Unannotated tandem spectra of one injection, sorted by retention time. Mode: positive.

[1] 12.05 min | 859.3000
[209.0965:1000]
[181.1015:682]
[166.0780:497]
[165.0703:305]
[194.0731:223]
[210.1000:158]
[226.1231:148]
[120.0813:133]
[182.1050:131]
[191.0858:121]
[219.0925:91]
[167.0823:84]
[184.1126:54]
[214.0056:54]
[179.0859:50]
[153.0698:46]

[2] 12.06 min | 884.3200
[209.0965:1000]
[181.1014:635]
[166.0780:422]
[165.0702:236]
[226.1228:201]
[194.0730:184]
[210.0999:166]
[191.0858:107]
[182.1050:97]
[214.0053:75]
[219.0921:70]
[184.1124:69]
[167.0818:63]
[212.0073:53]
[340.1624:44]
[179.0856:41]

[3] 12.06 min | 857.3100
[209.0964:1000]
[181.1014:667]
[166.0779:532]
[165.0702:257]
[194.0728:225]
[226.1229:139]
[210.0997:122]
[120.0812:111]
[191.0856:105]
[182.1044:90]
[219.0921:77]
[167.0817:64]
[212.0069:61]
[184.1123:47]
[214.0051:43]
[179.0857:41]

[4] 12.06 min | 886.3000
[209.0965:1000]
[181.1014:633]
[166.0780:462]
[165.0701:246]
[210.0999:240]
[226.1228:230]
[194.0730:157]
[182.1049:134]
[214.0049:96]
[184.1124:94]
[167.0822:92]
[191.0858:87]
[219.0924:82]
[340.1634:59]
[195.0762:51]
[198.1274:41]

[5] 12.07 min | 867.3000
[209.0964:1000]
[181.1014:734]
[166.0780:538]
[165.0702:334]
[194.0730:212]
[210.0998:190]
[226.1230:144]
[120.0812:129]
[182.1048:127]
[191.0856:120]
[167.0815:89]
[219.0920:78]
[340.1618:71]
[214.0047:63]
[184.1121:63]
[212.0073:55]
[153.0703:52]
[179.0855:44]
[195.0758:42]

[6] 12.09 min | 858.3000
[209.0964:1000]
[181.1014:726]
[166.0780:520]
[165.0701:275]
[194.0729:223]
[226.1227:164]
[210.0998:164]
[191.0856:123]
[120.0812:122]
[182.1049:121]
[167.0821:91]
[219.0923:85]
[184.1119:65]
[212.0072:51]
[214.0049:47]
[179.0852:45]

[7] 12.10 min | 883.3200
[209.0964:1000]
[181.1014:629]
[166.0779:411]
[165.0702:237]
[226.1227:176]
[194.0730:175]
[210.0996:169]
[191.0856:109]
[182.1049:99]
[219.0921:76]
[167.0815:66]
[212.0072:62]
[184.1123:56]
[214.0051:55]
[340.1615:51]

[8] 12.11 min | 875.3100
[209.0964:1000]
[181.1014:691]
[166.0780:481]
[165.0702:276]
[194.0730:216]
[210.0998:180]
[226.1229:176]
[191.0856:120]
[182.1049:114]
[219.0920:85]
[167.0816:77]
[184.1124:66]
[340.1620:62]
[214.0051:60]
[212.0072:52]
[179.0857:47]

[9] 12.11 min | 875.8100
[209.0964:1000]
[181.1014:678]
[166.0779:490]
[165.0702:309]
[194.0729:215]
[210.0997:175]
[226.1229:161]
[191.0856:136]
[182.1049:120]
[219.0919:82]
[167.0817:77]
[340.1621:74]
[184.1123:66]
[214.0051:62]
[212.0070:55]
[179.0856:41]

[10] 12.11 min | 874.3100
[209.0964:1000]
[181.1014:693]
[166.0779:479]
[165.0702:291]
[194.0730:210]
[226.1229:167]
[210.0997:157]
[191.0857:125]
[182.1049:107]
[219.0921:88]
[340.1622:66]
[167.0819:62]
[184.1123:60]
[212.0073:55]
[214.0051:49]
[179.0856:46]

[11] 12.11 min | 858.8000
[209.0964:1000]
[181.1014:687]
[166.0780:470]
[165.0701:262]
[194.0729:202]
[210.0997:167]
[226.1228:158]
[191.0859:130]
[120.0812:123]
[182.1052:105]
[219.0922:91]
[167.0820:76]
[184.1124:76]
[214.0047:54]
[179.0856:47]

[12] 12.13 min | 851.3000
[209.0964:1000]
[181.1014:688]
[166.0781:468]
[165.0700:273]
[194.0727:228]
[210.0997:189]
[191.0858:160]
[226.1230:159]
[120.0813:142]
[182.1047:101]
[219.0921:79]
[214.0051:77]
[340.1615:41]

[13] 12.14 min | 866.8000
[209.0965:1000]
[181.1015:691]
[166.0780:528]
[165.0702:309]
[194.0730:214]
[210.0998:173]
[226.1229:141]
[120.0813:133]
[191.0859:128]
[182.1050:105]
[219.0922:84]
[340.1622:73]
[167.0816:71]
[214.0052:52]
[184.1125:47]
[179.0852:45]
[212.0074:45]
[153.0699:42]

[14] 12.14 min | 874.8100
[209.0964:1000]
[181.1015:695]
[166.0780:487]
[165.0702:287]
[194.0730:216]
[226.1229:175]
[210.0998:166]
[191.0857:131]
[182.1050:125]
[219.0919:77]
[167.0817:75]
[184.1124:69]
[214.0051:58]
[340.1619:57]
[212.0071:52]
[179.0857:51]

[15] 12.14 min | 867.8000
[209.0964:1000]
[181.1014:701]
[166.0780:564]
[165.0702:345]
[194.0730:237]
[210.0997:199]
[226.1229:150]
[191.0856:140]
[182.1049:125]
[120.0812:123]
[219.0920:89]
[167.0816:88]
[340.1611:60]
[214.0051:60]
[184.1123:51]
[179.0854:46]
[195.0759:43]
[212.0071:42]
[153.0703:42]
[190.0978:40]

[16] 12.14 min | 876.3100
[209.0965:1000]
[181.1015:712]
[166.0780:517]
[165.0702:317]
[194.0730:210]
[226.1229:169]
[210.0997:165]
[182.1049:130]
[191.0858:125]
[219.0920:92]
[167.0817:81]
[340.1621:70]
[184.1125:66]
[214.0052:66]
[179.0859:51]
[212.0071:50]
[153.0702:43]

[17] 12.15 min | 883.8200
[209.0964:1000]
[181.1014:644]
[166.0779:415]
[165.0701:244]
[194.0729:185]
[210.0997:178]
[226.1228:173]
[191.0857:114]
[182.1049:103]
[219.0918:75]
[184.1123:67]
[167.0817:65]
[214.0052:57]
[212.0072:50]
[340.1612:48]

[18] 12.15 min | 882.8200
[209.0965:1000]
[181.1015:647]
[166.0780:429]
[165.0702:228]
[194.0730:179]
[226.1229:167]
[210.0999:161]
[191.0859:113]
[182.1048:91]
[219.0919:71]
[167.0820:64]
[184.1125:59]
[340.1621:52]
[212.0072:52]
[214.0052:51]
[179.0859:43]

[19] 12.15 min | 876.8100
[209.0965:1000]
[181.1014:729]
[166.0779:532]
[165.0702:349]
[194.0730:226]
[210.0998:206]
[226.1229:168]
[182.1050:135]
[191.0857:125]
[167.0815:96]
[219.0921:84]
[214.0052:74]
[340.1620:70]
[184.1124:69]
[179.0855:45]
[212.0074:45]
[195.0762:44]
[153.0702:43]

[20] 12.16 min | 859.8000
[209.0965:1000]
[181.1015:678]
[166.0780:526]
[165.0702:350]
[194.0731:222]
[210.0999:196]
[226.1227:152]
[120.0812:146]
[191.0858:135]
[182.1052:124]
[167.0818:94]
[219.0921:93]
[184.1126:70]
[214.0052:46]
[179.0856:44]
[195.0774:43]

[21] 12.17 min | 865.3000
[209.0964:1000]
[181.1014:672]
[166.0780:515]
[165.0702:291]
[194.0730:198]
[210.0997:158]
[226.1229:151]
[191.0858:120]
[120.0813:110]
[182.1048:108]
[219.0920:85]
[167.0814:66]
[214.0052:57]
[184.1124:57]
[340.1616:55]
[212.0073:50]
[153.0701:43]
[179.0857:41]

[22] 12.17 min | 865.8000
[209.0964:1000]
[181.1014:680]
[166.0780:508]
[165.0702:308]
[194.0729:215]
[210.0997:179]
[191.0857:144]
[226.1227:141]
[182.1049:118]
[120.0812:115]
[219.0918:105]
[167.0822:73]
[340.1621:66]
[184.1126:58]
[214.0049:51]
[179.0856:49]
[153.0699:43]

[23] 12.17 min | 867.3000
[209.0963:1000]
[181.1014:721]
[166.0779:536]
[165.0701:311]
[194.0730:223]
[210.0997:175]
[226.1227:136]
[191.0856:134]
[120.0812:128]
[182.1048:120]
[219.0917:95]
[167.0814:84]
[340.1617:67]
[184.1121:62]
[179.0852:52]
[212.0070:48]
[214.0051:44]
[190.0976:42]

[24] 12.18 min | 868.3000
[209.0965:1000]
[181.1014:733]
[166.0780:573]
[165.0702:339]
[194.0729:222]
[210.0998:212]
[182.1049:156]
[226.1230:138]
[120.0812:135]
[191.0856:124]
[167.0816:114]
[214.0051:80]
[219.0923:80]
[340.1622:72]
[184.1123:68]
[179.0855:52]
[195.0759:51]
[153.0703:48]
[190.0978:43]

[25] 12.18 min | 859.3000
[209.0965:1000]
[181.1014:628]
[166.0780:503]
[165.0702:297]
[194.0731:204]
[210.0999:175]
[226.1228:128]
[120.0813:124]
[182.1047:116]
[191.0858:112]
[167.0815:94]
[219.0926:76]
[184.1123:61]
[179.0856:48]
[340.1607:46]
[214.0054:44]
[195.0765:44]
[212.0070:40]

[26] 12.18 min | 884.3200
[209.0965:1000]
[181.1015:667]
[166.0780:444]
[165.0703:258]
[210.0999:192]
[194.0731:189]
[226.1230:189]
[191.0860:108]
[182.1050:93]
[219.0922:80]
[184.1123:71]
[167.0818:64]
[214.0051:60]
[340.1622:57]
[212.0073:54]

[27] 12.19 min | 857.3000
[209.0965:1000]
[181.1015:733]
[166.0781:486]
[165.0702:278]
[194.0731:198]
[210.0999:143]
[226.1234:131]
[120.0813:124]
[191.0857:120]
[182.1050:88]
[219.0922:85]
[184.1125:61]
[167.0826:57]
[179.0857:56]
[212.0075:45]
[214.0053:41]

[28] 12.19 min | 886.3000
[209.0964:1000]
[181.1014:644]
[166.0779:410]
[165.0701:252]
[210.0998:242]
[226.1230:216]
[194.0729:184]
[182.1049:116]
[167.0816:96]
[191.0858:86]
[219.0920:83]
[184.1122:80]
[214.0047:78]
[227.1260:57]
[340.1628:43]
[195.0766:43]
[179.0853:43]
[129.0704:43]

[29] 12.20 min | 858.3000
[209.0965:1000]
[181.1015:729]
[166.0780:553]
[165.0702:254]
[194.0731:252]
[210.0997:167]
[226.1230:150]
[191.0859:133]
[120.0813:128]
[182.1052:121]
[167.0820:90]
[219.0918:78]
[184.1127:63]
[214.0053:42]
[153.0697:41]
[179.0859:40]

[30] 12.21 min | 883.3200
[209.0966:1000]
[181.1015:629]
[166.0781:407]
[165.0703:247]
[194.0731:187]
[226.1230:181]
[210.0999:169]
[191.0859:110]
[182.1051:100]
[219.0921:74]
[167.0818:67]
[184.1125:61]
[214.0054:45]
[212.0071:45]
[340.1624:44]
[179.0856:43]

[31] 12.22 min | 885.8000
[209.0966:1000]
[181.1015:639]
[166.0781:448]
[165.0703:244]
[210.0999:228]
[226.1230:192]
[194.0731:189]
[182.1051:130]
[191.0858:99]
[167.0817:95]
[219.0919:78]
[214.0052:75]
[184.1123:64]
[340.1622:49]
[212.0074:45]
[227.1264:44]
[195.0760:44]
[179.0854:43]

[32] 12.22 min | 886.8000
[209.0965:1000]
[181.1015:681]
[166.0781:460]
[210.1000:295]
[165.0702:271]
[226.1231:218]
[194.0731:188]
[182.1052:169]
[167.0816:110]
[191.0860:106]
[184.1124:103]
[214.0054:83]
[219.0924:66]
[227.1273:60]
[129.0700:47]
[340.1619:46]
[198.1283:44]
[131.0492:40]
[207.1135:40]

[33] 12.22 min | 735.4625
[513.3403:1000]
[514.3450:339]
[735.4662:216]
[92.0913:57]

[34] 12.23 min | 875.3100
[209.0965:1000]
[181.1015:719]
[166.0780:508]
[165.0702:292]
[194.0730:220]
[210.0999:173]
[226.1229:169]
[191.0858:138]
[182.1050:110]
[219.0921:84]
[167.0815:76]
[340.1620:67]
[184.1123:63]
[214.0052:56]
[212.0073:53]
[179.0858:50]
[153.0702:41]

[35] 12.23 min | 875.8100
[209.0965:1000]
[181.1015:683]
[166.0779:507]
[165.0702:310]
[194.0730:226]
[210.0998:195]
[226.1229:169]
[191.0857:128]
[182.1050:111]
[167.0816:82]
[219.0921:81]
[184.1123:68]
[340.1621:64]
[214.0052:61]
[212.0074:52]
[179.0858:50]

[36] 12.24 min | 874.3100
[209.0964:1000]
[181.1014:641]
[166.0779:469]
[165.0702:273]
[194.0730:211]
[226.1228:168]
[210.0997:160]
[191.0858:116]
[182.1049:91]
[219.0921:81]
[167.0815:69]
[340.1618:64]
[184.1124:59]
[214.0051:51]
[212.0072:50]
[153.0701:41]
[179.0858:41]

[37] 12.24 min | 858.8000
[209.0964:1000]
[181.1014:649]
[166.0781:498]
[165.0701:279]
[194.0728:223]
[210.1000:169]
[226.1231:137]
[120.0814:136]
[191.0857:130]
[182.1051:117]
[219.0918:92]
[167.0820:78]
[184.1126:59]
[179.0856:48]

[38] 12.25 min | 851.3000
[209.0965:1000]
[181.1015:640]
[166.0780:468]
[165.0701:270]
[210.0998:227]
[194.0730:197]
[226.1229:132]
[120.0813:124]
[191.0861:121]
[219.0918:94]
[182.1052:73]
[167.0823:73]

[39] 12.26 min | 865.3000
[209.0965:1000]
[181.1015:734]
[166.0780:494]
[165.0702:296]
[194.0729:201]
[210.1000:169]
[226.1229:146]
[191.0857:132]
[120.0812:114]
[219.0919:93]
[182.1051:89]
[167.0817:75]
[340.1620:61]
[212.0075:48]
[184.1121:48]
[179.0857:45]
[214.0051:43]

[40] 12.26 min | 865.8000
[209.0964:1000]
[181.1014:663]
[166.0780:506]
[165.0701:282]
[194.0730:218]
[210.0998:165]
[226.1228:134]
[120.0812:120]
[191.0856:113]
[182.1050:107]
[219.0920:85]
[167.0816:73]
[340.1614:60]
[184.1121:55]
[214.0051:50]
[179.0854:47]
[212.0072:47]

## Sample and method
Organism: Theonella swinhoei
MS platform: Q Exactive
Preparation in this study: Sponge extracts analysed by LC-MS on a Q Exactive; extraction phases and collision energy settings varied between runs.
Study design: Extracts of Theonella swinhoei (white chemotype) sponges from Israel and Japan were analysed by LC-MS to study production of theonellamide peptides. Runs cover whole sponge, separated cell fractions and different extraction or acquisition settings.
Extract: 1-phase extraction
Dataset: Theonella swinhoei (white chemotype)
MassIVE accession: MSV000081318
